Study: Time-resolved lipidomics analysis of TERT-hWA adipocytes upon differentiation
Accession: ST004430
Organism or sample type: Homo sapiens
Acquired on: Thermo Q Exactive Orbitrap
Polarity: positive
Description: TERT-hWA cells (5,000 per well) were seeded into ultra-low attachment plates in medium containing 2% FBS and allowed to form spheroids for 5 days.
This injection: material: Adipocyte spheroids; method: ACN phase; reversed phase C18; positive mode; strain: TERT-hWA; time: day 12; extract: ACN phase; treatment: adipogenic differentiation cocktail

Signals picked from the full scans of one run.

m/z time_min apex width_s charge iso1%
553.4225 10.27 7.9e4 35 - -
426.8417 10.27 5.9e4 16 - -
480.8408 10.27 5.7e4 27 - -
456.2297 10.27 5.6e4 41 - -
499.9048 10.27 4.7e4 14 - -
583.8801 10.27 4.7e4 16 - -
828.8108 10.27 4.6e4 16 - -
274.8813 10.27 4.4e4 27 - -
651.8660 10.27 4.0e4 13 - -
494.8295 10.32 7.0e4 14 - -
296.2432 10.32 5.5e4 30 - -
548.8289 10.32 5.2e4 13 - -
350.9871 10.32 4.9e4 33 - -
682.8059 10.32 4.8e4 14 - -
415.1861 10.32 4.6e4 16 - -
327.1415 10.32 4.4e4 11 - -
276.1807 10.32 3.9e4 16 - -
278.2690 10.32 3.8e4 22 - -
306.1911 10.36 5.0e4 43 - -
352.2334 10.36 4.8e4 191 - -
271.2269 10.36 3.5e4 27 - -
348.2380 10.36 3.3e4 19 - -
286.9071 10.40 5.6e4 41 - -
399.1777 10.40 4.3e4 19 - -
969.5306 10.45 1.1e5 24 1 65
531.4411 10.45 8.2e4 38 - -
302.2326 10.45 3.8e4 35 - -
1047.5483 10.49 1.7e5 24 1 61
753.5023 10.49 1.5e5 27 1 38
706.5897 10.49 1.4e5 24 - -
901.5431 10.49 1.3e5 22 - -
859.5614 10.49 1.2e5 16 - -
873.5680 10.49 1.2e5 16 - -
698.5156 10.49 1.0e5 16 - -
895.5480 10.49 9.9e4 24 - -
755.0784 10.49 8.4e4 14 - -
778.0717 10.49 8.2e4 16 2 74
878.0731 10.49 8.0e4 14 - -
1037.5175 10.49 7.8e4 19 - -
917.5247 10.49 7.4e4 14 - -
753.4634 10.49 7.3e4 14 - -
945.5631 10.49 5.8e4 11 - -
773.2205 10.49 5.4e4 16 - -
810.0880 10.54 1.7e5 16 - -
1151.8962 10.54 1.5e5 16 2 130
764.1013 10.54 1.3e5 14 - -
453.3260 10.54 1.2e5 1906 - -
490.4262 10.54 1.1e5 16 1 38
1115.5331 10.54 9.4e4 22 1 46
492.4425 10.54 8.6e4 14 - -
912.0681 10.54 8.6e4 11 - -
844.0803 10.54 7.4e4 14 - -
1186.3918 10.54 7.4e4 11 - -
838.5658 10.54 6.8e4 14 - -
874.5585 10.54 6.2e4 19 - -
253.2161 10.54 4.3e4 68 - -
276.1191 10.54 4.0e4 33 - -
513.3710 10.58 1.5e5 14 - -
753.8474 10.58 1.1e5 22 - -
717.5915 10.58 9.8e4 32 - -
775.5366 10.58 8.4e4 24 - -
768.2060 10.58 6.2e4 30 - -
562.5419 10.58 5.8e4 16 - -
802.2052 10.58 5.5e4 14 - -
768.5497 10.63 1.5e5 24 - -
690.5429 10.63 9.1e4 24 - -
739.2284 10.63 5.2e4 16 - -
710.5602 10.68 1.4e5 11 - -
744.4939 10.68 1.2e5 16 - -
349.0604 10.68 6.7e4 209 - -
388.2545 10.68 4.5e4 100 - -
774.2539 10.72 1.4e5 14 - -
772.5251 10.72 1.2e5 22 1 44
812.5413 10.72 7.1e4 16 - -
455.3137 10.72 4.8e4 30 - -
296.2436 10.72 4.4e4 206 - -
462.1465 10.72 4.0e4 30 - -
768.4903 10.77 9.4e4 13 - -
572.4890 10.77 6.3e4 16 - -
767.6280 10.77 5.3e4 16 - -
420.2597 10.77 4.4e4 49 - -
745.4941 10.81 1.7e5 14 - -
796.5268 10.81 1.6e5 11 - -
792.6045 10.81 1.5e5 11 - -
786.4636 10.81 1.5e5 14 - -
824.5240 10.81 1.4e5 11 - -
794.6072 10.81 1.3e5 30 - -
777.5665 10.81 1.3e5 16 - -
854.4493 10.81 8.6e4 14 - -
556.4934 10.81 6.8e4 13 - -
452.2779 10.81 5.1e4 11 - -
258.1700 10.81 4.9e4 35 - -
330.1699 10.81 4.7e4 38 - -
271.1532 10.81 4.0e4 27 - -
721.5083 10.86 1.6e5 16 - -
753.4240 10.86 1.5e5 16 - -
270.3157 10.86 5.4e4 16 - -
794.5695 10.90 7.3e4 11 - -
692.5593 10.90 6.2e4 24 - -
309.2831 10.90 3.9e4 24 - -
